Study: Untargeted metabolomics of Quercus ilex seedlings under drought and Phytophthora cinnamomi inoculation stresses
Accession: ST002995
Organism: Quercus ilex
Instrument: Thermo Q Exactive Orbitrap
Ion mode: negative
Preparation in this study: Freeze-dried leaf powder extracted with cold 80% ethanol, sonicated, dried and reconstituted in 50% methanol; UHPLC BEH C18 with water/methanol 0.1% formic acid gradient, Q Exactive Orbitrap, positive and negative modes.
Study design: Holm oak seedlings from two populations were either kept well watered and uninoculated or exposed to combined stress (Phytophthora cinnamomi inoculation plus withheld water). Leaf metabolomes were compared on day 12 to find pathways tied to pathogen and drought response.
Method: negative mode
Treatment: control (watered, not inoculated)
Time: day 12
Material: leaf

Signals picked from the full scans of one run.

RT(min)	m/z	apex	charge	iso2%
6.26	555.225	1.4e6	-	-
6.26	583.202	1.1e6	1	-
6.26	433.113	9.5e5	1	-
6.26	529.227	8.4e5	-	-
6.26	371.134	8.1e5	-	-
6.27	191.035	1.6e6	1	-
6.27	547.238	1.2e6	1	-
6.27	615.265	9.9e5	1	-
6.28	625.119	1.8e6	1	10
6.28	421.280	1.0e6	1	-
6.28	583.109	6.0e6	1	8
6.28	503.141	4.2e6	1	5
6.28	533.223	1.6e6	1	-
6.28	771.178	9.9e5	1	-
6.28	743.234	8.1e5	1	-
6.29	597.182	8.1e6	1	8
6.29	665.170	4.3e6	1	7
6.29	605.242	2.8e6	1	7
6.29	575.138	1.8e6	1	-
6.29	635.232	1.2e6	1	-
6.29	697.101	1.1e6	1	-
6.29	551.177	9.5e5	1	-
6.29	451.124	8.0e5	-	-
6.29	497.166	5.7e6	1	-
6.29	633.180	4.2e6	1	7
6.29	547.200	2.3e6	1	-
6.29	565.192	2.1e6	1	-
6.29	617.164	1.3e6	1	42
6.29	395.192	1.2e6	1	-
6.29	515.176	9.6e5	1	-
6.29	555.164	9.2e5	1	-
6.29	463.180	8.5e5	1	-
6.29	387.091	7.9e5	-	-
6.30	347.171	2.6e6	1	-
6.30	587.174	2.2e6	1	-
6.30	645.276	1.4e6	1	-
6.30	459.130	2.1e6	1	-
6.30	573.122	1.6e6	1	-
6.30	587.252	8.1e5	1	-
6.31	509.166	1.2e6	1	-
6.31	955.214	1.1e6	1	22
6.31	130.944	4.5e6	-	-
6.31	365.181	1.4e6	-	-
6.31	433.169	8.5e5	1	-
6.32	555.207	6.9e6	1	-
6.32	591.097	5.5e6	1	7
6.32	545.091	3.0e6	1	-
6.32	621.107	2.6e6	1	6
6.32	449.203	2.1e6	1	-
6.32	575.102	1.8e6	1	-
6.32	985.225	1.5e6	1	-
6.32	575.080	1.3e6	1	-
6.33	429.176	2.2e6	1	-
6.33	431.156	2.0e6	1	-
6.33	445.169	2.0e6	1	-
6.33	461.203	1.3e6	1	-
6.33	512.203	8.2e5	-	-
6.33	377.181	3.8e6	1	-
6.33	499.143	1.6e6	1	-
6.33	491.083	1.3e6	1	-
6.34	113.989	7.3e6	-	-
6.34	555.224	3.8e6	1	-
6.34	565.228	2.7e6	1	6
6.34	417.083	2.3e6	1	-
6.34	611.234	1.8e6	1	-
6.34	287.150	1.2e6	1	-
6.34	204.946	1.2e6	-	-
6.34	511.181	2.0e6	1	-
6.34	563.234	1.2e6	1	-
6.34	679.221	1.0e6	1	-
6.34	343.139	8.7e5	-	-
6.35	601.154	3.5e6	1	-
6.35	487.161	3.4e6	1	6
6.35	787.172	8.7e6	1	11
6.35	557.239	6.4e6	1	9
6.35	461.109	2.7e6	1	-
6.35	557.167	1.2e6	1	-
6.36	130.944	4.8e6	-	-
6.36	509.185	2.0e6	1	-
6.36	505.172	1.4e6	1	-
6.36	685.232	1.2e6	1	-
6.36	617.245	5.0e6	1	-
6.36	441.198	4.2e6	1	5
6.36	745.271	1.1e6	1	-
6.37	535.182	9.5e5	1	-
6.37	483.185	6.6e6	1	4
6.37	565.192	1.6e6	-	-
6.37	461.145	1.2e6	1	-
6.37	549.255	1.2e6	1	-
6.37	533.127	1.2e6	1	-
6.38	419.135	1.7e6	-	-
6.38	547.218	1.1e6	1	-
6.38	631.164	1.1e6	1	-
6.39	551.271	1.9e6	1	-
6.39	581.224	1.3e6	1	-
6.39	601.230	8.5e5	-	-
6.39	477.234	8.4e5	1	-
6.39	130.944	5.0e6	-	-
6.39	517.171	4.6e6	1	6
6.39	241.108	2.1e6	1	-
